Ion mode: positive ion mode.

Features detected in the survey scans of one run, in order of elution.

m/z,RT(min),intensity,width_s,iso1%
845.494,15.17,1.5e2,8,60
700.457,15.17,7.5e1,5,-
693.295,15.17,5.6e1,4,-
824.560,15.18,1.9e2,9,55
731.470,15.18,1.1e2,7,-
505.197,15.18,1.1e2,5,-
775.532,15.18,9.1e1,4,-
633.431,15.18,7.5e1,11,-
182.963,15.18,6.5e1,25,-
143.962,15.18,6.3e1,43,-
767.483,15.18,5.7e1,9,-
729.453,15.18,5.4e1,6,-
636.432,15.18,5.3e1,9,-
529.395,15.19,1.1e2,6,50
775.523,15.19,9.0e1,10,-
572.477,15.19,7.7e1,19,-
617.428,15.19,7.3e1,11,-
690.292,15.19,6.7e1,3,-
897.540,15.19,5.9e1,9,-
399.167,15.19,5.6e1,5,-
723.295,15.19,5.4e1,6,-
672.528,15.19,5.1e1,5,-
668.291,15.20,1.7e2,5,-
658.305,15.20,1.7e2,5,-
615.414,15.20,9.6e1,8,-
595.476,15.20,7.6e1,6,-
707.468,15.20,7.0e1,5,-
101.508,15.20,6.6e1,33,-
711.375,15.20,5.3e1,7,-
861.494,15.20,5.3e1,5,-
507.189,15.20,4.8e1,14,-
974.563,15.21,1.7e2,8,-
606.254,15.21,1.0e2,7,-
989.543,15.21,7.7e1,13,59
633.442,15.21,5.7e1,5,-
619.255,15.21,5.2e1,3,-
609.457,15.21,2.3e2,9,-
789.500,15.21,1.9e2,29,51
691.287,15.21,1.8e2,10,-
1209.529,15.21,1.6e2,4,72
703.290,15.21,1.2e2,7,58
140.985,15.21,5.7e1,6,-
735.282,15.21,4.8e1,6,-
272.120,15.22,1.3e2,8,39
627.469,15.22,1.2e2,9,-
100.012,15.22,8.3e1,42,-
282.280,15.22,6.4e1,20,-
719.280,15.22,5.4e1,6,-
702.288,15.22,4.6e1,3,-
673.287,15.23,1.7e2,9,54
769.566,15.23,1.3e2,13,-
628.480,15.23,8.3e1,5,-
677.295,15.23,8.1e1,7,-
616.423,15.23,6.7e1,4,-
701.279,15.23,5.7e1,4,-
800.452,15.24,1.2e2,6,-
265.114,15.24,1.1e2,4,35
676.281,15.24,1.0e2,5,-
707.286,15.24,9.5e1,4,-
661.278,15.24,9.4e1,3,-
968.604,15.24,8.8e1,9,71
429.375,15.24,6.3e1,9,-
752.477,15.24,5.3e1,10,-
778.520,15.25,2.3e2,8,51
799.451,15.25,2.2e2,8,57
761.489,15.25,1.9e2,7,50
660.285,15.25,1.4e2,7,-
276.272,15.25,1.3e2,10,-
1181.524,15.25,9.5e1,5,86
295.122,15.25,9.5e1,8,49
690.284,15.25,7.4e1,6,-
806.545,15.25,7.2e1,9,53
696.284,15.25,7.1e1,6,72
665.411,15.25,5.4e1,7,-
599.253,15.25,4.7e1,5,-
590.490,15.26,1.5e2,26,-
1181.533,15.26,8.9e1,6,92
757.417,15.26,8.0e1,8,-
679.246,15.26,7.5e1,5,-
680.276,15.26,7.5e1,8,-
861.540,15.26,7.0e1,6,-
793.536,15.26,5.7e1,4,-
663.271,15.26,5.0e1,4,-
797.529,15.26,4.9e1,5,-
515.346,15.26,4.9e1,6,-
723.277,15.26,4.8e1,8,-
631.247,15.26,1.0e2,7,-
672.280,15.26,8.6e1,6,-
674.281,15.26,7.9e1,6,-
705.272,15.26,6.7e1,15,-
698.297,15.26,6.0e1,4,-
545.408,15.26,5.9e1,11,-
1185.563,15.27,2.1e2,7,86
596.509,15.27,1.9e2,6,69
265.111,15.27,8.9e1,8,-
688.272,15.27,6.3e1,4,-
709.273,15.27,5.6e1,7,-
276.268,15.28,1.3e2,8,-
649.203,15.28,8.8e1,8,-
822.540,15.28,4.9e1,5,-
540.447,15.28,4.7e1,9,-
582.429,15.29,2.4e2,7,-
595.835,15.29,1.9e2,7,-
607.271,15.29,1.9e2,10,-
608.272,15.29,1.7e2,9,-
616.277,15.29,8.2e1,4,-
501.378,15.29,6.5e1,5,-
698.279,15.29,5.5e1,2,-
184.988,15.29,5.0e1,8,-
639.278,15.30,2.1e2,14,-
640.273,15.30,1.8e2,11,-
645.278,15.30,7.7e1,3,-
182.965,15.30,6.6e1,7,-
758.428,15.30,5.0e1,6,-
597.492,15.31,2.3e2,23,-
804.519,15.31,4.9e1,6,-
714.302,15.31,4.7e1,3,-
615.268,15.32,1.7e2,8,-
661.285,15.32,8.5e1,5,-
611.288,15.32,2.2e2,7,36
675.292,15.32,2.2e2,3,-
505.197,15.32,7.1e1,2,-
138.980,15.33,6.8e1,22,-
503.361,15.33,4.7e1,3,-
739.449,15.34,6.1e1,4,-
756.547,15.34,5.5e1,6,-
699.415,15.35,6.1e1,6,-
709.483,15.36,1.2e2,15,-
714.478,15.36,8.0e1,4,-
676.306,15.36,7.8e1,3,-
585.271,15.36,6.3e1,6,-
767.496,15.36,6.2e1,7,-
401.205,15.36,5.9e1,7,49
413.323,15.36,5.8e1,7,37
780.534,15.37,2.1e2,7,-
759.440,15.37,1.6e2,8,56
677.325,15.37,7.8e1,4,-
457.353,15.37,7.7e1,9,33
700.470,15.37,6.7e1,12,-
505.187,15.37,6.5e1,10,-
725.363,15.37,1.1e2,3,-
760.453,15.37,9.3e1,4,-
804.491,15.37,7.4e1,4,-
149.025,15.37,7.0e1,27,-
413.331,15.37,6.5e1,6,33
184.986,15.37,5.5e1,18,-
810.535,15.37,5.3e1,6,-
709.360,15.38,1.5e2,6,49
727.492,15.38,1.3e2,7,-
719.406,15.38,9.5e1,5,-
808.551,15.38,8.5e1,7,-
790.493,15.38,8.4e1,7,-
793.435,15.38,8.0e1,6,-
775.536,15.38,7.6e1,6,-
229.146,15.38,5.0e1,3,-
816.487,15.38,4.8e1,4,-
642.305,15.39,1.4e2,3,-
705.426,15.39,1.0e2,13,-
701.447,15.39,8.4e1,12,-
243.886,15.39,6.2e1,34,-
472.258,15.39,6.1e1,4,-
539.377,15.39,4.6e1,6,-
769.551,15.40,1.3e2,4,-
667.287,15.40,1.2e2,7,42
663.382,15.40,7.4e1,8,-
824.542,15.40,5.6e1,5,-
369.305,15.40,5.4e1,6,-
489.357,15.40,5.0e1,4,-
749.442,15.40,4.7e1,5,-
799.472,15.41,1.5e2,4,-
487.231,15.41,8.4e1,10,-
741.468,15.41,7.9e1,5,-
715.464,15.41,6.7e1,5,-
710.499,15.41,5.5e1,3,-
784.590,15.41,5.3e1,5,-
637.286,15.42,8.3e1,4,-
767.477,15.42,7.1e1,4,-
338.275,15.42,6.9e1,4,-
472.252,15.42,5.8e1,14,-
626.450,15.42,5.4e1,5,-
708.464,15.42,4.8e1,12,-
765.468,15.43,7.6e1,7,76
708.355,15.43,5.7e1,4,-
711.370,15.43,5.4e1,6,-
761.464,15.43,1.2e2,7,-
791.488,15.43,7.1e1,7,-
805.523,15.43,4.8e1,3,-
795.435,15.43,4.7e1,5,-
822.545,15.44,1.3e2,9,-
843.479,15.44,8.1e1,8,-
600.439,15.44,6.4e1,7,-
781.486,15.45,8.9e1,6,-
582.429,15.45,8.5e1,7,-
659.327,15.45,7.3e1,2,-
806.531,15.45,5.4e1,7,-
793.532,15.45,5.1e1,3,-
683.445,15.45,5.0e1,4,-
656.283,15.45,4.7e1,8,-
609.437,15.45,4.6e1,4,-
432.257,15.46,7.7e1,4,-
